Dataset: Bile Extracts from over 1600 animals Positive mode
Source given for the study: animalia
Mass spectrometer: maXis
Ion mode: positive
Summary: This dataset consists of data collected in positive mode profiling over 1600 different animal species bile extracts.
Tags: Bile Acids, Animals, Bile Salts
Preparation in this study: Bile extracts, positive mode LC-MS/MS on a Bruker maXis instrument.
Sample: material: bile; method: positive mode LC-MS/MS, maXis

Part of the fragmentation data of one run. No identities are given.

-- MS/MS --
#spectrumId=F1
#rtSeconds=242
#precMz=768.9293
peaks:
- 339.2653 = 51
- 464.2821 = 999
- 465.2848 = 308
- 466.2819 = 78
- 482.2956 = 80
- 502.2287 = 91

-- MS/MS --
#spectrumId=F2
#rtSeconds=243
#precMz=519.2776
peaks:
- 126.0242 = 139
- 161.1342 = 106
- 201.1646 = 219
- 208.0651 = 164
- 339.2659 = 181
- 464.2823 = 999
- 465.2864 = 405
- 486.2615 = 139
- 502.2282 = 614
- 503.2337 = 231

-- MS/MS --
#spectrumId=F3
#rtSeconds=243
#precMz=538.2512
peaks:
- 110.0727 = 19
- 183.1220 = 18
- 201.1606 = 30
- 288.1594 = 19
- 464.2799 = 21
- 502.2288 = 58
- 503.2266 = 27
- 520.2392 = 211
- 521.2413 = 61
- 538.2509 = 999

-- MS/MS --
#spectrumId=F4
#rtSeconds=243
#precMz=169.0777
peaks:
- 115.0578 = 180
- 116.0582 = 54
- 131.0557 = 26
- 152.0288 = 27
- 169.0778 = 999

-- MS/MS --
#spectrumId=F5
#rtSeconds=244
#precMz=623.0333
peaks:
- 331.9505 = 139
- 393.9693 = 222
- 413.9761 = 140
- 415.9719 = 139
- 455.9881 = 180
- 475.9946 = 234
- 477.9890 = 360
- 540.0068 = 999
- 558.0171 = 321
- 623.0320 = 918

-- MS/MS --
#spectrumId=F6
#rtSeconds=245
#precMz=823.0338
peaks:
- 130.0905 = 107
- 146.1664 = 351
- 147.1146 = 354
- 339.2630 = 82
- 464.2823 = 999
- 465.2835 = 203
- 466.2854 = 83
- 482.2831 = 159
- 646.4125 = 195
- 647.4110 = 89

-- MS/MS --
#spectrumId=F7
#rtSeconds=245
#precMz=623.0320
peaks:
- 331.9547 = 142
- 393.9698 = 286
- 413.9767 = 162
- 455.9879 = 189
- 475.9919 = 234
- 477.9893 = 488
- 540.0071 = 999
- 541.0091 = 157
- 558.0151 = 378
- 623.0315 = 982

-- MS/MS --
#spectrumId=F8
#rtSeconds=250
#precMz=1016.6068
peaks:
- 337.2494 = 55
- 462.2664 = 265
- 463.2698 = 104
- 464.2806 = 999
- 465.2839 = 343
- 466.2826 = 112
- 480.2742 = 96
- 482.2907 = 165
- 498.2875 = 60
- 500.3034 = 62

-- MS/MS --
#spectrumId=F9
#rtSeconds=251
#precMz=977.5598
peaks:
- 353.2474 = 107
- 460.2487 = 53
- 464.2809 = 999
- 465.2849 = 302
- 466.2837 = 77
- 478.1659 = 62
- 478.2605 = 859
- 479.2612 = 191
- 480.2648 = 75
- 482.2930 = 88

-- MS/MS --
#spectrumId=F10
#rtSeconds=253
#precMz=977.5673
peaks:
- 335.2321 = 43
- 353.2419 = 93
- 460.2522 = 54
- 464.2834 = 999
- 465.2842 = 207
- 466.2813 = 99
- 478.2604 = 680
- 479.2680 = 195
- 480.2599 = 76
- 482.2904 = 114

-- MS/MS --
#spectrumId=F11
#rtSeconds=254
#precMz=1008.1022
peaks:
- 464.2806 = 999
- 465.2845 = 342
- 466.2876 = 170
- 467.2859 = 81
- 482.2912 = 411
- 483.2965 = 126
- 500.3024 = 224
- 522.2852 = 424
- 523.2881 = 131
- 999.6047 = 89

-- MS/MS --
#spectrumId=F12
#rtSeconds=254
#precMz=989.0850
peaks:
- 464.2836 = 999
- 465.2810 = 354
- 466.2838 = 120
- 478.2612 = 453
- 479.2639 = 125
- 482.2914 = 422
- 483.2974 = 116
- 484.2887 = 65
- 500.3018 = 235
- 501.3026 = 93

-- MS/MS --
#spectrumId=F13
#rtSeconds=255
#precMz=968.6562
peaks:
- 339.2677 = 48
- 379.2979 = 96
- 397.3075 = 107
- 398.3073 = 59
- 415.3197 = 50
- 464.2823 = 999
- 465.2843 = 322
- 466.2819 = 79
- 482.2896 = 173
- 500.2907 = 57

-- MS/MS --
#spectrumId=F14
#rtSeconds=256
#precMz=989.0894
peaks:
- 464.2821 = 999
- 465.2827 = 314
- 466.2795 = 86
- 478.2568 = 402
- 479.2662 = 131
- 480.2705 = 65
- 482.2922 = 397
- 483.2924 = 121
- 500.3027 = 220
- 501.3002 = 73

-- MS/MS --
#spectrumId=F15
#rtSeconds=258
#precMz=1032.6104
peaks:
- 339.2687 = 48
- 417.3329 = 46
- 464.2819 = 999
- 465.2856 = 320
- 466.2783 = 92
- 482.2931 = 164
- 483.2928 = 61
- 500.3002 = 80

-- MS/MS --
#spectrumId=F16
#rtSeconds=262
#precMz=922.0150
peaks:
- 462.2578 = 53
- 464.2801 = 999
- 465.2873 = 257
- 466.2882 = 62
- 482.2949 = 164
- 483.2806 = 52
- 483.3137 = 50
- 500.2927 = 47
- 922.0104 = 975

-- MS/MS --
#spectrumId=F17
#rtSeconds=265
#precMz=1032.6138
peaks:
- 399.3286 = 45
- 417.3339 = 46
- 464.2808 = 999
- 465.2839 = 294
- 466.2838 = 113
- 482.2926 = 198
- 483.2964 = 54
- 500.3020 = 111

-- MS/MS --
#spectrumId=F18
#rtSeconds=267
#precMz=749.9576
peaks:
- 464.2812 = 999
- 465.2844 = 314
- 466.2847 = 96
- 482.2936 = 152
- 483.2951 = 42
- 500.3010 = 61

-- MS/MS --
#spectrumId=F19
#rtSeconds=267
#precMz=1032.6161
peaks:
- 399.3234 = 42
- 417.3288 = 45
- 464.2811 = 999
- 465.2859 = 333
- 466.2791 = 90
- 482.2923 = 174
- 483.2957 = 60
- 500.3032 = 105

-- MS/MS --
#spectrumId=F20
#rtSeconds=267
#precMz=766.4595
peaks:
- 339.2646 = 45
- 464.2809 = 999
- 465.2837 = 284
- 466.2858 = 90
- 482.2938 = 140
- 483.2964 = 46
- 500.3071 = 58

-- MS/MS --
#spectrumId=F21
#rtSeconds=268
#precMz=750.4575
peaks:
- 339.2663 = 48
- 464.2806 = 999
- 465.2845 = 319
- 466.2828 = 92
- 482.2931 = 150
- 483.2967 = 48
- 500.3013 = 62

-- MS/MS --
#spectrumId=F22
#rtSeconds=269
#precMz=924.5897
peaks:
- 339.2654 = 57
- 353.2525 = 47
- 371.2539 = 78
- 464.2812 = 999
- 465.2839 = 265
- 466.2809 = 68
- 482.2990 = 109
- 483.2934 = 42
- 922.0132 = 464
- 923.0208 = 146

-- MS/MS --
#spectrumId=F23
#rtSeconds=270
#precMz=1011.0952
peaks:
- 462.2667 = 93
- 464.2809 = 999
- 465.2844 = 268
- 482.2924 = 473
- 483.2943 = 131
- 500.3023 = 410
- 501.3065 = 134
- 522.2847 = 497
- 523.2883 = 147
- 999.6045 = 107

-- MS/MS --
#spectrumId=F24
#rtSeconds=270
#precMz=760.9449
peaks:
- 462.2697 = 67
- 464.2809 = 999
- 465.2855 = 330
- 466.2828 = 106
- 482.2924 = 138
- 486.2658 = 143
- 500.3030 = 74
- 504.2748 = 203
- 522.2852 = 504
- 523.2899 = 144

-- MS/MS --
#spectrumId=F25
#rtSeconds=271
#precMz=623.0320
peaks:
- 331.9540 = 143
- 393.9694 = 211
- 413.9760 = 138
- 415.9722 = 144
- 455.9867 = 194
- 475.9956 = 224
- 477.9892 = 417
- 540.0065 = 999
- 558.0182 = 338
- 623.0313 = 931

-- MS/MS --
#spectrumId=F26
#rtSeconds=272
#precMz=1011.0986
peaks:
- 464.2808 = 999
- 465.2852 = 268
- 480.2776 = 110
- 482.2933 = 421
- 483.2956 = 131
- 500.3031 = 363
- 501.3071 = 131
- 522.2861 = 506
- 523.2886 = 146
- 999.6022 = 100

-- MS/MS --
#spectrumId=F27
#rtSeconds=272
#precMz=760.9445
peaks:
- 464.2813 = 999
- 465.2841 = 308
- 466.2879 = 126
- 482.2905 = 195
- 486.2578 = 134
- 500.3064 = 60
- 504.2769 = 185
- 522.2850 = 496
- 523.2861 = 165
- 524.2803 = 64

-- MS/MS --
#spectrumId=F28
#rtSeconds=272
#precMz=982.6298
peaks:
- 412.2831 = 219
- 413.2876 = 82
- 430.2940 = 207
- 448.3062 = 72
- 462.2698 = 78
- 464.2812 = 999
- 465.2841 = 356
- 466.2889 = 138
- 482.2912 = 152
- 500.3026 = 93

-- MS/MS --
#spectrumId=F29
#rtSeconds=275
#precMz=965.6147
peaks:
- 337.2512 = 196
- 412.2832 = 999
- 413.2868 = 273
- 430.2936 = 650
- 431.2967 = 186
- 448.3039 = 205
- 464.2806 = 633
- 465.2855 = 190
- 466.3117 = 227
- 482.2918 = 100

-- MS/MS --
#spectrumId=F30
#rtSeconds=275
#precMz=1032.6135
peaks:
- 464.2816 = 999
- 465.2857 = 301
- 466.2820 = 78
- 482.2919 = 243
- 483.2947 = 74
- 500.3034 = 232
- 501.3055 = 74

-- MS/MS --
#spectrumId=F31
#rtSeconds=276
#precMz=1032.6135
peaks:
- 464.2812 = 999
- 465.2854 = 310
- 466.2824 = 82
- 482.2929 = 235
- 483.2957 = 69
- 500.3022 = 250
- 501.3051 = 75

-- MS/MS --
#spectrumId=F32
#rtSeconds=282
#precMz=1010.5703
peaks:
- 335.2294 = 47
- 353.2462 = 107
- 460.2515 = 60
- 464.2812 = 66
- 478.2620 = 999
- 479.2652 = 262
- 480.2621 = 96
- 502.2946 = 60
- 504.3187 = 104

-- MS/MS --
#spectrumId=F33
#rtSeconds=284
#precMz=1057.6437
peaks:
- 379.2988 = 63
- 464.2812 = 169
- 502.2969 = 117
- 504.3129 = 999
- 505.3175 = 317
- 506.3131 = 90
- 522.3246 = 721
- 523.3276 = 235
- 540.3344 = 162
- 541.3372 = 68

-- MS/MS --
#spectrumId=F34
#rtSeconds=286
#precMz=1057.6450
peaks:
- 464.2832 = 166
- 502.2978 = 82
- 504.3124 = 999
- 505.3170 = 342
- 506.3151 = 102
- 520.3050 = 95
- 522.3225 = 745
- 523.3264 = 249
- 524.3242 = 69
- 540.3330 = 165

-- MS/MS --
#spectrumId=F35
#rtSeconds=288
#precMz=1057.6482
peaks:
- 464.2809 = 351
- 465.2863 = 95
- 502.2977 = 194
- 504.3127 = 769
- 505.3162 = 251
- 520.3074 = 250
- 522.3239 = 999
- 523.3279 = 331
- 524.3251 = 93
- 540.3331 = 142

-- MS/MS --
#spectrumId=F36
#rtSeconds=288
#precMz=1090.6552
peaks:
- 502.2977 = 250
- 504.3123 = 533
- 505.3160 = 199
- 518.2924 = 107
- 520.3087 = 307
- 521.3109 = 102
- 522.3231 = 999
- 523.3271 = 348
- 538.3178 = 121
- 540.3349 = 176

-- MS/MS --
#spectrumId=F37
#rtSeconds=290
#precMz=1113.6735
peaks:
- 502.2983 = 315
- 503.3011 = 105
- 504.3117 = 253
- 520.3092 = 356
- 521.3119 = 132
- 522.3226 = 999
- 523.3264 = 311
- 538.3196 = 144
- 540.3339 = 356
- 541.3380 = 101

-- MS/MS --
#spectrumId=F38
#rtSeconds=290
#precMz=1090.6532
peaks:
- 502.2976 = 721
- 503.3015 = 270
- 504.3114 = 350
- 518.2922 = 264
- 520.3093 = 891
- 521.3125 = 300
- 522.3215 = 999
- 523.3272 = 311
- 538.3188 = 352
- 540.3314 = 317

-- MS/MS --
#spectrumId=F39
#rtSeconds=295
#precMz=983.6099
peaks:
- 341.2841 = 44
- 464.2809 = 999
- 465.2847 = 306
- 466.2946 = 666
- 467.3004 = 214
- 468.2990 = 63
- 482.2931 = 105
- 488.2801 = 50
- 506.2879 = 69

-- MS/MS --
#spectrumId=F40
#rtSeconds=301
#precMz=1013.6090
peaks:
- 365.3193 = 364
- 379.2990 = 333
- 383.3286 = 567
- 415.3181 = 783
- 461.2705 = 537
- 463.2858 = 718
- 464.2813 = 999
- 466.2954 = 403
- 481.2962 = 635
- 495.2764 = 595

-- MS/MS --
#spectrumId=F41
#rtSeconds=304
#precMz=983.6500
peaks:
- 383.3288 = 274
- 399.3241 = 155
- 401.3395 = 144
- 413.3032 = 838
- 414.3061 = 254
- 417.3345 = 129
- 431.3137 = 999
- 432.3174 = 290
- 463.2864 = 294
- 481.2961 = 353

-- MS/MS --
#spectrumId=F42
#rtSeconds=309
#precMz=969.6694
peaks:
- 381.3139 = 407
- 383.3279 = 422
- 397.3086 = 450
- 399.3238 = 999
- 400.3277 = 304
- 414.2988 = 297
- 415.3169 = 443
- 417.3323 = 578
- 463.2842 = 430
- 481.2988 = 508

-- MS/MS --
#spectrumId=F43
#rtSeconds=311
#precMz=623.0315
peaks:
- 393.9708 = 202
- 413.9762 = 143
- 415.9732 = 144
- 455.9869 = 211
- 475.9948 = 226
- 477.9877 = 413
- 540.0063 = 999
- 541.0093 = 120
- 558.0182 = 309
- 623.0326 = 979

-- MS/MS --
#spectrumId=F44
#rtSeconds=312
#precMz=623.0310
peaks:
- 331.9548 = 132
- 393.9693 = 205
- 415.9718 = 133
- 455.9859 = 200
- 475.9935 = 244
- 477.9897 = 428
- 540.0054 = 999
- 541.0082 = 142
- 558.0173 = 337
- 623.0319 = 995

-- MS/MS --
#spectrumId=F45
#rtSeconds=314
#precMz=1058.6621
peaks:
- 441.3330 = 352
- 442.3375 = 107
- 459.3433 = 353
- 460.3470 = 113
- 504.3123 = 128
- 506.3282 = 999
- 507.3310 = 337
- 508.3251 = 94
- 524.3398 = 115
- 539.3003 = 201

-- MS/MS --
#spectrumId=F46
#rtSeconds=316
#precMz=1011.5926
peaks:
- 379.2997 = 91
- 397.3035 = 86
- 415.3182 = 999
- 416.3231 = 293
- 464.2811 = 300
- 477.2641 = 260
- 478.2651 = 95
- 481.2977 = 105
- 495.2733 = 292
- 496.2835 = 103

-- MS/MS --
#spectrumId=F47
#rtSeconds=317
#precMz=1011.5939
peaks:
- 415.3180 = 999
- 416.3237 = 245
- 456.3419 = 157
- 463.2879 = 119
- 464.2801 = 363
- 474.3546 = 150
- 477.2671 = 320
- 481.2970 = 110
- 492.3674 = 125
- 495.2780 = 295

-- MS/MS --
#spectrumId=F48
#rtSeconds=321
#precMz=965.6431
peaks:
- 383.3318 = 381
- 395.2923 = 978
- 396.2983 = 266
- 397.3039 = 468
- 413.3043 = 602
- 414.3098 = 275
- 415.3181 = 999
- 416.3203 = 288
- 463.2893 = 531
- 481.2952 = 643

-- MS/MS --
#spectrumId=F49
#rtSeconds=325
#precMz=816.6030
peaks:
- 252.2677 = 58
- 282.2776 = 999
- 283.2823 = 174
- 300.2877 = 213
- 371.2951 = 48

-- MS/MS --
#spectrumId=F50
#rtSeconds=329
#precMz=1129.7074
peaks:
- 383.3313 = 815
- 384.3300 = 295
- 401.3403 = 999
- 402.3433 = 331
- 419.3495 = 167
- 437.3596 = 134
- 464.2816 = 138
- 481.3008 = 189
- 482.2985 = 109
- 635.3760 = 113

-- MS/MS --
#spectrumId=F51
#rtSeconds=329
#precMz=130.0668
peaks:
- 102.0511 = 58
- 103.0353 = 29
- 103.0576 = 225
- 128.0491 = 117
- 130.0670 = 999

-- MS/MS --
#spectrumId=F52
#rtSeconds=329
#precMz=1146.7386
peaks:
- 383.3308 = 417
- 384.3343 = 176
- 401.3411 = 999
- 402.3216 = 158
- 402.3477 = 225
- 419.3515 = 129
- 437.3570 = 197
- 464.2902 = 155
- 613.3293 = 172
- 635.3716 = 258

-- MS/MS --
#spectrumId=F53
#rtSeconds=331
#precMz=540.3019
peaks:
- 142.9396 = 71
- 184.0757 = 405
- 201.1647 = 72
- 381.3141 = 82
- 441.3311 = 999
- 442.3327 = 239
- 459.3444 = 599
- 460.3449 = 159
- 506.3337 = 141
- 538.2455 = 106

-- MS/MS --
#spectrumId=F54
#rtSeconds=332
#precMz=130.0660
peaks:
- 102.0492 = 58
- 103.0571 = 149
- 104.0617 = 82
- 128.0566 = 47
- 130.0672 = 999

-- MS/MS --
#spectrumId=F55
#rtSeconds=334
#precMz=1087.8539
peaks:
- 255.2106 = 447
- 256.2144 = 91
- 273.2209 = 60
- 309.2567 = 178
- 327.2681 = 946
- 328.2700 = 214
- 345.2776 = 999
- 346.2808 = 243

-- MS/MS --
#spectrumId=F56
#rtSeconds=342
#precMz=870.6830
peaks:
- 363.3036 = 539
- 365.2820 = 963
- 366.2854 = 291
- 381.3139 = 999
- 382.3161 = 350
- 383.2921 = 579
- 384.2995 = 180
- 399.3244 = 575
- 401.3038 = 216
- 417.3344 = 528

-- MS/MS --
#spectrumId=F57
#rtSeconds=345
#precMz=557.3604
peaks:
- 126.0233 = 228
- 161.1346 = 214
- 199.1479 = 303
- 208.0650 = 164
- 213.1655 = 124
- 319.2395 = 191
- 337.2530 = 412
- 382.2036 = 145
- 462.2656 = 999
- 463.2673 = 325

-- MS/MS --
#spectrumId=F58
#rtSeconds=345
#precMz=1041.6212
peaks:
- 104.1097 = 62
- 184.0747 = 142
- 361.2720 = 362
- 362.2754 = 87
- 484.2802 = 169
- 502.2906 = 999
- 503.2933 = 259
- 520.3365 = 143
- 544.3384 = 435
- 545.3400 = 84

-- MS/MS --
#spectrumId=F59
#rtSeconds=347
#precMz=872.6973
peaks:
- 313.2723 = 177
- 363.3026 = 213
- 367.2973 = 630
- 368.2996 = 167
- 381.3130 = 517
- 385.3083 = 999
- 386.3109 = 276
- 399.3238 = 461
- 403.3184 = 189
- 417.3355 = 457

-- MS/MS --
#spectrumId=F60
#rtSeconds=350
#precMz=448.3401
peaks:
- 107.0891 = 198
- 119.0860 = 225
- 121.1009 = 196
- 133.1030 = 191
- 144.1021 = 296
- 145.1064 = 199
- 147.1217 = 229
- 157.0505 = 210
- 395.2928 = 203
- 448.3388 = 999

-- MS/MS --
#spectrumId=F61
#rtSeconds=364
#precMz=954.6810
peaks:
- 104.1096 = 104
- 184.0747 = 307
- 455.3135 = 95
- 504.3427 = 54
- 522.3538 = 999
- 523.3572 = 286
- 524.3626 = 45

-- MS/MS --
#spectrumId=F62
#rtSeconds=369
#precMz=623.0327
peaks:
- 393.9688 = 254
- 413.9737 = 176
- 415.9763 = 142
- 455.9843 = 179
- 475.9931 = 248
- 477.9904 = 444
- 540.0077 = 999
- 541.0020 = 154
- 558.0114 = 323
- 623.0339 = 911

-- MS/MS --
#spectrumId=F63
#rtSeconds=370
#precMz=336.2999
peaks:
- 124.0499 = 15
- 126.0676 = 84
- 127.0718 = 9
- 139.0763 = 124
- 140.0813 = 25
- 266.2832 = 64
- 267.2861 = 9
- 294.2707 = 8
- 308.3058 = 37
- 336.2991 = 999

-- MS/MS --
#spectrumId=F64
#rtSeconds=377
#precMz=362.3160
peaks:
- 126.0686 = 57
- 138.0711 = 71
- 139.0756 = 183
- 140.0823 = 36
- 152.0821 = 33
- 153.0551 = 23
- 292.3007 = 90
- 334.3113 = 35
- 335.3263 = 27
- 362.3143 = 999

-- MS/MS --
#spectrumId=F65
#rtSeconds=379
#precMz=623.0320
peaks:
- 184.0739 = 243
- 393.9695 = 272
- 413.9781 = 168
- 415.9688 = 128
- 455.9845 = 216
- 475.9946 = 227
- 477.9875 = 408
- 540.0057 = 999
- 558.0164 = 338
- 623.0318 = 996

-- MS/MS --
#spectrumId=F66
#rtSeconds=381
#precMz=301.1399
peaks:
- 136.9318 = 251
- 172.9511 = 280
- 190.9618 = 999
- 192.9601 = 169
- 210.9675 = 206
- 228.9787 = 444
- 246.9917 = 326
- 253.0795 = 94
- 271.0898 = 226
- 301.1355 = 877

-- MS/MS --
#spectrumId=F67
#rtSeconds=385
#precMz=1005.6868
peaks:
- 104.1091 = 109
- 184.0739 = 278
- 341.3029 = 45
- 506.3569 = 50
- 524.3680 = 999
- 525.3720 = 310
- 546.3522 = 53

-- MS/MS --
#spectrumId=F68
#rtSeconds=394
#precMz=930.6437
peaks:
- 106.0521 = 101
- 155.0112 = 118
- 260.0537 = 75
- 341.3029 = 999
- 342.3065 = 212
- 354.3024 = 78
- 421.2710 = 224
- 508.3016 = 133
- 526.3116 = 189
- 527.3163 = 75

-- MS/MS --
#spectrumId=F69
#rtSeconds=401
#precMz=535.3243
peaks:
- 104.1092 = 93
- 125.0009 = 32
- 176.9918 = 35
- 184.0739 = 655
- 195.0030 = 93
- 339.2844 = 43
- 477.3173 = 53
- 520.3795 = 26
- 533.2887 = 27
- 535.3233 = 999

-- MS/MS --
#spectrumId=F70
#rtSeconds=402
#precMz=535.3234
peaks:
- 104.1079 = 68
- 124.9998 = 26
- 148.0058 = 27
- 176.9953 = 40
- 184.0746 = 417
- 195.0033 = 84
- 339.2837 = 55
- 477.3186 = 75
- 533.2861 = 24
- 535.3217 = 999

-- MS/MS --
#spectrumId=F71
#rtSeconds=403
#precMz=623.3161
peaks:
- 184.0737 = 756
- 283.0168 = 272
- 341.3041 = 294
- 393.9717 = 264
- 443.2464 = 222
- 475.9951 = 270
- 477.9878 = 386
- 540.0056 = 999
- 558.0121 = 356
- 623.3151 = 346

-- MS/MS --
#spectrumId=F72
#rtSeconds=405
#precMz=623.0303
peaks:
- 184.0735 = 999
- 283.0154 = 191
- 341.3076 = 177
- 393.9679 = 191
- 455.9895 = 162
- 475.9932 = 209
- 477.9900 = 407
- 540.0070 = 968
- 558.0179 = 299
- 623.0311 = 925

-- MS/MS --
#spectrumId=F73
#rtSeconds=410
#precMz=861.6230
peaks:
- 184.0717 = 488
- 401.2626 = 335
- 439.3192 = 70
- 443.3113 = 75
- 483.3460 = 999
- 484.3464 = 322
- 485.3536 = 173
- 501.2885 = 157
- 501.3570 = 613
- 502.3529 = 152

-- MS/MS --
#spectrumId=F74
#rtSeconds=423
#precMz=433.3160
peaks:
- 110.0355 = 40
- 140.0351 = 59
- 153.0423 = 999
- 154.0262 = 119
- 165.0377 = 45
- 365.3125 = 62
- 402.3504 = 50
- 433.3142 = 213

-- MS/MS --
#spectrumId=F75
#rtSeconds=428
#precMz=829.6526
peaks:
- 184.0741 = 56
- 353.2628 = 280
- 354.2657 = 55
- 499.3741 = 999
- 500.3761 = 349
- 501.3832 = 57

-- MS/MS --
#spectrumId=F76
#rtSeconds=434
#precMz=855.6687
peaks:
- 379.2798 = 999
- 380.2826 = 227
- 381.2843 = 44
- 499.3737 = 957
- 500.3788 = 343
- 501.3849 = 94
- 517.3875 = 78

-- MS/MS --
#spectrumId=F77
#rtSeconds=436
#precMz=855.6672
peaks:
- 184.0733 = 348
- 379.2818 = 790
- 380.2798 = 192
- 381.2755 = 47
- 497.3654 = 46
- 499.3741 = 999
- 500.3828 = 234
- 501.3854 = 62
- 517.3902 = 49

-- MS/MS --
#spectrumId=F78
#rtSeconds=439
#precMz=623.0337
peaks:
- 393.9693 = 292
- 413.9731 = 216
- 415.9693 = 210
- 455.9859 = 285
- 475.9970 = 239
- 477.9890 = 472
- 540.0069 = 946
- 541.0092 = 188
- 558.0200 = 289
- 623.0348 = 999

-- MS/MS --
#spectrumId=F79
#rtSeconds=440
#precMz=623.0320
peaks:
- 393.9681 = 183
- 413.9806 = 135
- 415.9763 = 156
- 455.9845 = 213
- 475.9925 = 255
- 477.9870 = 356
- 540.0081 = 999
- 541.0002 = 139
- 558.0173 = 318
- 623.0345 = 866

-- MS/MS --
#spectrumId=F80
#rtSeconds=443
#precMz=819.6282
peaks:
- 146.9829 = 45
- 184.0741 = 642
- 185.0832 = 88
- 421.3046 = 999
- 422.3028 = 270
- 423.3129 = 51
- 439.3138 = 439
- 440.3164 = 162
- 462.3244 = 108

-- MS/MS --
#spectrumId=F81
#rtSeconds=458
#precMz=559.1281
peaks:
- 184.0751 = 45
- 223.0630 = 37
- 225.0437 = 49
- 286.0281 = 33
- 287.0090 = 33
- 301.0592 = 38
- 357.0588 = 66
- 358.0661 = 39
- 465.3548 = 30
- 559.1287 = 999

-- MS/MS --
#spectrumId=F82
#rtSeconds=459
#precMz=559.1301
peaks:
- 223.0643 = 41
- 224.0669 = 23
- 225.0476 = 72
- 227.0402 = 25
- 285.0094 = 36
- 286.0066 = 31
- 299.0591 = 31
- 301.0605 = 39
- 357.0649 = 40
- 559.1292 = 999

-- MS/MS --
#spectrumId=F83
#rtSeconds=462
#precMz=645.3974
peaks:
- 165.0743 = 54
- 165.0981 = 106
- 184.0747 = 307
- 216.9962 = 57
- 217.0304 = 154
- 313.2601 = 76
- 429.3766 = 107
- 469.3632 = 999
- 470.3651 = 263
- 471.3588 = 51

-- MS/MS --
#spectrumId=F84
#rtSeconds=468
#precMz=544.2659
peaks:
- 104.1097 = 65
- 135.0088 = 60
- 146.9842 = 86
- 184.0749 = 109
- 284.2652 = 48
- 285.3043 = 52
- 341.2988 = 85
- 485.2605 = 56
- 487.2831 = 67
- 544.2654 = 999

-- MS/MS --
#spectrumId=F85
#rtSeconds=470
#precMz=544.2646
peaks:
- 184.0775 = 121
- 208.0032 = 56
- 256.2616 = 93
- 284.3003 = 48
- 339.2939 = 47
- 467.2134 = 49
- 485.2711 = 53
- 487.2642 = 122
- 541.5241 = 52
- 544.2631 = 999

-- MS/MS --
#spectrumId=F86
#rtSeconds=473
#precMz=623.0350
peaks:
- 331.9569 = 119
- 393.9682 = 261
- 413.9836 = 177
- 455.9898 = 240
- 475.9643 = 121
- 475.9955 = 213
- 477.9847 = 430
- 540.0051 = 999
- 541.0139 = 151
- 558.0184 = 301

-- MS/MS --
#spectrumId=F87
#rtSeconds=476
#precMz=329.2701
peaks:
- 125.0029 = 134
- 184.0744 = 999
- 185.0718 = 58
- 228.2342 = 74
- 264.2671 = 604
- 265.2765 = 93
- 327.0732 = 65

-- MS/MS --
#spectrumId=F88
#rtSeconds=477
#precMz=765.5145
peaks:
- 146.9809 = 217
- 184.0746 = 999
- 186.0814 = 75
- 514.4551 = 544
- 515.4652 = 305
- 638.4489 = 682
- 639.4544 = 157
- 697.5241 = 531
- 698.4355 = 68
- 698.5346 = 207

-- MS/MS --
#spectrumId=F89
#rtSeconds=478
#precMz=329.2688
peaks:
- 125.0017 = 82
- 184.0750 = 999
- 185.0762 = 49
- 236.2362 = 41
- 264.2676 = 498
- 265.2318 = 58
- 265.2655 = 153

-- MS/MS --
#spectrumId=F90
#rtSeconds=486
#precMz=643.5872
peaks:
- 137.0130 = 54
- 139.0297 = 68
- 155.0188 = 328
- 171.0152 = 999
- 172.0144 = 173
- 173.0120 = 136
- 391.3030 = 396
- 392.3017 = 124
- 467.3759 = 80
- 643.5959 = 46

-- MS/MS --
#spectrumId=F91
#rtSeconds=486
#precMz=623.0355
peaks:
- 171.0147 = 171
- 393.9731 = 210
- 415.9736 = 148
- 455.9856 = 219
- 475.9957 = 233
- 477.9854 = 407
- 540.0089 = 770
- 541.0141 = 159
- 558.0206 = 323
- 623.0349 = 999

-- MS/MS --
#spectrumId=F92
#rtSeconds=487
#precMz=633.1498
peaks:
- 223.0633 = 37
- 224.0649 = 38
- 225.0488 = 29
- 299.0615 = 31
- 300.0613 = 31
- 356.0705 = 33
- 357.0582 = 75
- 359.0301 = 27
- 361.0267 = 29
- 633.1490 = 999

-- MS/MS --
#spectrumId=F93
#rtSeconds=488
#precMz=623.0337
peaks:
- 393.9686 = 241
- 413.9692 = 191
- 415.9750 = 291
- 455.9843 = 255
- 475.9928 = 257
- 477.9883 = 407
- 540.0068 = 999
- 541.0098 = 131
- 558.0140 = 278
- 623.0349 = 798

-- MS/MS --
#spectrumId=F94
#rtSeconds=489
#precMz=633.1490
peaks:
- 223.0638 = 25
- 225.0435 = 21
- 287.0089 = 30
- 299.0586 = 34
- 300.0609 = 20
- 301.0532 = 21
- 355.0687 = 26
- 356.0708 = 26
- 357.0648 = 47
- 633.1472 = 999

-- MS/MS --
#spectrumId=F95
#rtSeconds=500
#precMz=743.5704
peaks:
- 146.9807 = 315
- 184.0743 = 551
- 558.4854 = 712
- 559.4911 = 383
- 560.5011 = 999
- 561.5035 = 398
- 682.4720 = 592
- 684.4951 = 566
- 741.5505 = 287
- 743.5664 = 308

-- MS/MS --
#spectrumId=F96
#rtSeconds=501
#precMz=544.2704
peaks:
- 102.0993 = 67
- 135.0033 = 73
- 184.0783 = 86
- 205.0850 = 83
- 226.1081 = 57
- 257.2547 = 62
- 284.2876 = 59
- 542.2010 = 68
- 542.2642 = 60
- 544.2697 = 999

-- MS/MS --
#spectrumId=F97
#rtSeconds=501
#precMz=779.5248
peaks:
- 146.9841 = 151
- 184.0731 = 999
- 200.9540 = 56
- 528.4777 = 151
- 529.4894 = 55
- 598.5574 = 57
- 652.4575 = 112
- 653.4664 = 49
- 711.5372 = 90
- 777.5690 = 61

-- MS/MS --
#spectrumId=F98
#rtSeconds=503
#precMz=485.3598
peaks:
- 184.0763 = 17
- 228.2379 = 16
- 342.3022 = 27
- 441.3346 = 22
- 465.2327 = 15
- 485.3568 = 999

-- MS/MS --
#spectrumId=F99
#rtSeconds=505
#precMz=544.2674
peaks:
- 104.1032 = 52
- 109.0998 = 39
- 134.9926 = 53
- 184.8932 = 38
- 200.9445 = 104
- 264.2698 = 38
- 284.2704 = 35
- 487.2660 = 40
- 541.5333 = 43
- 544.2687 = 999

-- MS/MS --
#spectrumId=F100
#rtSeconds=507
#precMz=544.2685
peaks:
- 135.0071 = 59
- 146.9820 = 85
- 200.9471 = 112
- 202.9920 = 37
- 313.1516 = 31
- 484.2486 = 47
- 485.3624 = 57
- 487.2926 = 42
- 542.3603 = 42
- 544.2640 = 999
